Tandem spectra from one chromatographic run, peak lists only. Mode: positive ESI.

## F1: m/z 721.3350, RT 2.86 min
126.054; 30 / 132.102; 17 / 138.053; 36 / 139.056; 12 / 140.074; 13 / 141.960; 14 / 145.046; 16 / 168.063; 17 / 186.075; 39 / 188.092; 12 / 189.091; 12 / 204.086; 100 / 205.089; 11 / 232.094; 12 / 283.133; 12 / 366.139; 25 / 373.249; 14 / 374.214; 12 / 384.169; 14 / 470.090; 12 / 504.080; 13 / 569.124; 13 / 569.228; 23 / 600.106; 12 / 626.282; 12 / 670.377; 30 / 670.432; 13 / 671.379; 22

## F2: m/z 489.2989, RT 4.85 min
99.041; 38 / 120.081; 59 / 164.930; 38 / 198.902; 39 / 231.050; 66 / 239.176; 46 / 251.152; 51 / 267.036; 48 / 283.133; 52 / 288.125; 40 / 293.025; 39 / 294.930; 41 / 296.202; 40 / 313.255; 66 / 315.899; 46 / 329.081; 50 / 330.840; 41 / 331.212; 46 / 339.241; 45 / 343.081; 51 / 360.144; 55 / 372.240; 45 / 413.307; 59 / 414.282; 48 / 470.297; 40 / 471.280; 45 / 472.303; 44 / 489.302; 100

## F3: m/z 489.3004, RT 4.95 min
103.037; 27 / 110.070; 20 / 187.158; 28 / 231.102; 34 / 235.123; 22 / 236.157; 23 / 248.099; 19 / 257.310; 29 / 261.106; 23 / 263.159; 21 / 265.181; 19 / 273.066; 23 / 291.085; 20 / 319.112; 23 / 340.087; 19 / 348.307; 20 / 389.161; 27 / 397.249; 24 / 413.266; 41 / 426.939; 30 / 452.268; 19 / 456.242; 27 / 470.291; 65 / 471.291; 24 / 473.319; 29 / 475.267; 23 / 487.171; 22 / 489.301; 100

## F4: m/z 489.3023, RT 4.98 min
101.061; 26 / 107.081; 21 / 118.975; 24 / 132.100; 22 / 143.037; 20 / 195.080; 20 / 223.110; 20 / 241.243; 20 / 247.073; 27 / 248.096; 24 / 254.864; 25 / 263.159; 20 / 266.098; 20 / 277.145; 22 / 281.126; 19 / 325.051; 21 / 333.154; 21 / 386.026; 20 / 410.801; 22 / 412.285; 19 / 413.267; 30 / 433.143; 21 / 452.275; 23 / 453.282; 22 / 470.286; 61 / 471.293; 43 / 487.356; 20 / 489.299; 100

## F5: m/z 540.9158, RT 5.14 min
98.019; 14 / 153.001; 20 / 155.118; 11 / 182.075; 25 / 200.957; 18 / 202.952; 11 / 210.067; 41 / 211.067; 13 / 212.161; 10 / 213.236; 12 / 243.062; 12 / 271.980; 11 / 299.103; 11 / 352.949; 44 / 353.945; 25 / 354.944; 100 / 377.013; 16 / 379.033; 76 / 379.095; 10 / 380.035; 26 / 380.100; 14 / 381.030; 90 / 382.035; 41 / 395.994; 12 / 445.933; 10 / 454.940; 12 / 538.916; 14 / 540.915; 37

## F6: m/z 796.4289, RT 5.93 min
141.062; 11 / 142.938; 8 / 227.043; 9 / 296.188; 8 / 296.866; 10 / 303.229; 100 / 303.772; 11 / 304.232; 27 / 337.114; 8 / 346.884; 9 / 367.248; 8 / 401.179; 8 / 402.201; 8 / 409.706; 11 / 417.158; 18 / 434.266; 11 / 435.168; 9 / 437.190; 9 / 438.207; 8 / 499.032; 9 / 525.101; 8 / 537.503; 9 / 585.457; 9 / 587.219; 9 / 603.467; 8 / 653.550; 9 / 674.154; 10 / 697.165; 8

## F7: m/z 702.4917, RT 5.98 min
124.163; 6 / 142.938; 6 / 144.131; 7 / 163.074; 6 / 184.075; 7 / 203.093; 7 / 223.071; 6 / 240.232; 6 / 258.197; 6 / 269.217; 8 / 286.094; 8 / 286.286; 6 / 286.330; 7 / 287.003; 7 / 288.289; 100 / 289.291; 25 / 325.138; 6 / 339.283; 10 / 340.025; 6 / 343.155; 6 / 380.089; 6 / 415.217; 9 / 421.246; 6 / 437.200; 8 / 439.196; 7 / 472.939; 6 / 511.948; 6 / 610.080; 6

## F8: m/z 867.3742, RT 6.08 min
168.068; 6 / 277.178; 7 / 283.020; 7 / 359.171; 5 / 371.692; 8 / 374.033; 6 / 389.204; 7 / 404.117; 6 / 437.191; 25 / 438.200; 10 / 439.230; 7 / 443.192; 6 / 453.047; 6 / 453.169; 100 / 454.171; 7 / 454.232; 5 / 455.161; 7 / 476.716; 6 / 487.110; 5 / 491.285; 6 / 531.342; 7 / 541.253; 8 / 547.295; 6 / 577.123; 6 / 603.531; 5 / 604.531; 6 / 780.951; 5 / 786.633; 5

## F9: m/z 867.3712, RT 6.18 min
140.069; 4 / 168.064; 4 / 271.083; 4 / 283.070; 3 / 311.269; 4 / 335.939; 4 / 353.192; 4 / 357.167; 4 / 432.106; 4 / 434.481; 4 / 437.196; 16 / 438.200; 4 / 450.921; 3 / 451.200; 3 / 453.167; 100 / 454.173; 26 / 454.249; 4 / 455.164; 19 / 456.175; 7 / 503.255; 4 / 552.145; 4 / 591.544; 3 / 603.542; 9 / 603.667; 3 / 604.575; 4 / 605.539; 6 / 771.095; 4 / 774.007; 4

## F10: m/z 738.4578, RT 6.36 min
142.947; 9 / 164.925; 9 / 184.070; 10 / 185.078; 10 / 220.924; 11 / 266.880; 12 / 280.264; 10 / 289.247; 9 / 301.169; 10 / 302.824; 9 / 320.238; 11 / 321.235; 13 / 322.237; 9 / 323.262; 10 / 324.245; 10 / 325.246; 12 / 327.169; 9 / 327.396; 9 / 368.194; 12 / 425.290; 9 / 436.418; 10 / 437.193; 100 / 438.195; 21 / 439.197; 14 / 455.199; 10 / 479.080; 9 / 580.159; 11 / 661.987; 9

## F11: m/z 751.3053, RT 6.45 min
87.042; 6 / 119.090; 7 / 144.066; 7 / 169.068; 6 / 210.187; 7 / 252.271; 6 / 299.268; 6 / 303.121; 7 / 303.166; 7 / 329.171; 6 / 335.223; 10 / 336.223; 7 / 337.103; 82 / 337.237; 12 / 338.110; 29 / 339.114; 6 / 339.251; 7 / 367.762; 7 / 392.906; 6 / 421.188; 6 / 437.192; 100 / 438.196; 49 / 473.046; 6 / 499.293; 6 / 523.253; 7 / 558.949; 6 / 629.000; 6 / 748.612; 7

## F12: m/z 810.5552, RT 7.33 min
86.093; 13 / 129.088; 14 / 133.088; 32 / 165.094; 13 / 166.096; 13 / 184.072; 100 / 185.075; 13 / 207.103; 11 / 211.134; 12 / 248.249; 11 / 274.233; 11 / 289.246; 17 / 291.250; 11 / 292.236; 11 / 300.200; 12 / 313.350; 12 / 317.255; 12 / 339.183; 11 / 341.302; 15 / 352.288; 12 / 369.204; 11 / 379.299; 12 / 386.080; 12 / 516.328; 13 / 550.521; 15 / 551.522; 27 / 552.534; 14 / 650.585; 12

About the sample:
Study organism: Pseudomonas aeruginosa group
MS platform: maXis
Sample: setting: pH 7; material: sputum culture in artificial CF medium; health: cystic fibrosis
Study: WinCF pH Experiments
Tags: cystic fibrosis
